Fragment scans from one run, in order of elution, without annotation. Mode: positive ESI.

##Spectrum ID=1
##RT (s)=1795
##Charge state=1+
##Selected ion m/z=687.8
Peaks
349.0  100%, 670.3  62%, 331.0  61%, 533.3  52%, 643.5  48%
669.3  45%, 685.6  42%, 515.3  32%, 545.5  31%, 670.7  28%
339.3  25%, 446.4  22%, 426.0  22%, 441.3  21%
$$$$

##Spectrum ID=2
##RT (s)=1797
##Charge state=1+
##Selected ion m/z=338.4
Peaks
321.4  100%, 303.4  84%, 322.4  25%, 304.3  16%, 319.2  15%
303.6  13%, 241.3  7%, 321.6  6%, 320.4  6%, 240.4  5%
191.5  5%, 307.1  5%, 123.6  5%, 219.3  4%
$$$$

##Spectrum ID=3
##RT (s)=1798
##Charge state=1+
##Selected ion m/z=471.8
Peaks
435.3  100%, 453.3  87%, 299.3  37%, 436.3  26%, 435.5  9%
300.3  8%, 437.2  8%, 454.3  6%, 453.6  5%, 458.5  4%
452.4  4%, 464.4  3%, 461.3  3%, 299.6  3%
$$$$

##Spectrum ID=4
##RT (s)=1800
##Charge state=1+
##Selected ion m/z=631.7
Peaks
607.8  100%, 597.2  100%, 607.4  99%, 515.2  95%, 614.9  81%
587.5  61%, 504.5  59%, 366.5  59%, 612.5  56%, 622.0  53%
605.3  50%, 613.3  49%, 325.2  44%, 611.9  43%
$$$$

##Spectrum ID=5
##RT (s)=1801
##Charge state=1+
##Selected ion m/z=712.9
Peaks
525.4  100%, 537.4  59%, 695.4  32%, 571.5  32%, 527.4  32%
526.4  24%, 669.4  24%, 539.4  24%, 693.5  23%, 694.6  22%
573.5  21%, 572.5  14%, 401.2  13%, 671.5  13%
$$$$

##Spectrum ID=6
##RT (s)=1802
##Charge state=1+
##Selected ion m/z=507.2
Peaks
381.2  100%, 421.2  53%, 453.2  32%, 489.4  32%, 505.4  31%
491.3  29%, 490.6  29%, 493.5  23%, 496.9  22%, 435.2  20%
500.3  20%, 324.4  16%, 487.3  15%, 462.3  15%
$$$$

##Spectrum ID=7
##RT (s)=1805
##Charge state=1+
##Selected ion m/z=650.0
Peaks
631.5  100%, 463.5  72%, 632.5  66%, 567.4  51%, 499.4  37%
633.5  24%, 485.3  22%, 464.4  20%, 568.4  20%, 515.3  19%
325.3  18%, 525.5  17%, 475.4  17%, 227.2  17%
$$$$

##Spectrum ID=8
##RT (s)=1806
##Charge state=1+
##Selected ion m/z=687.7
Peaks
669.4  100%, 349.0  73%, 533.3  37%, 331.0  37%, 643.5  35%
685.5  26%, 545.6  20%, 587.5  19%, 665.5  19%, 644.5  18%
515.3  17%, 595.3  17%, 670.3  17%, 667.5  16%
$$$$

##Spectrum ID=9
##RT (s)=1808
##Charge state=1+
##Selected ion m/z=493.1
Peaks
475.3  100%, 195.2  87%, 401.2  62%, 476.2  24%, 479.5  23%
422.4  17%, 366.5  16%, 299.3  15%, 338.3  14%, 339.3  14%
177.2  13%, 477.4  13%, 475.6  9%, 478.8  9%
$$$$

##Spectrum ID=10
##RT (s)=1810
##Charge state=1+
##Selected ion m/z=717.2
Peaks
626.1  100%, 659.4  76%, 700.3  68%, 574.5  46%, 575.6  40%
624.2  36%, 698.2  33%, 699.3  32%, 700.5  27%, 625.2  26%
673.5  25%, 546.5  24%, 694.3  23%, 670.8  22%
$$$$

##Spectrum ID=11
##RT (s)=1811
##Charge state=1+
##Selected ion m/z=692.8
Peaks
551.6  100%, 549.6  68%, 550.6  47%, 552.6  33%, 551.9  10%
537.6  10%, 644.3  7%, 549.9  6%, 538.6  6%, 553.5  5%
645.3  5%, 520.6  5%, 535.5  4%, 643.3  4%
$$$$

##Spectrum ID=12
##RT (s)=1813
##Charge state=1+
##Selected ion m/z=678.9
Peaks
537.6  100%, 538.5  43%, 537.8  18%, 506.5  6%, 523.6  6%
539.5  5%, 538.8  5%, 645.3  3%
$$$$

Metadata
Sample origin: Actinobacteria
Mass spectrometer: amaZon ETD
Study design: Extracts of marine actinomycete strains from a culture library were grown in IPS-2 medium and extracted with ethyl acetate or butanol for metabolomic profiling. The design compares strains and extraction solvents, with no replicates.
Preparation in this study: 1 L cultures in IPS-2 medium extracted with EtOAc or BuOH; 100 ug analysed by LC-MS/MS on amaZon ETD ion trap.
Medium: IPS-2
Extract: butanol
Strain: CNT335
Method: amaZon ETD ion trap
Project: actinomycete CNQ796, CNQ027, CNP993, CNP994, CNT335, CNX449, CNX657 extracts
Keywords: actinobacteria
Accession: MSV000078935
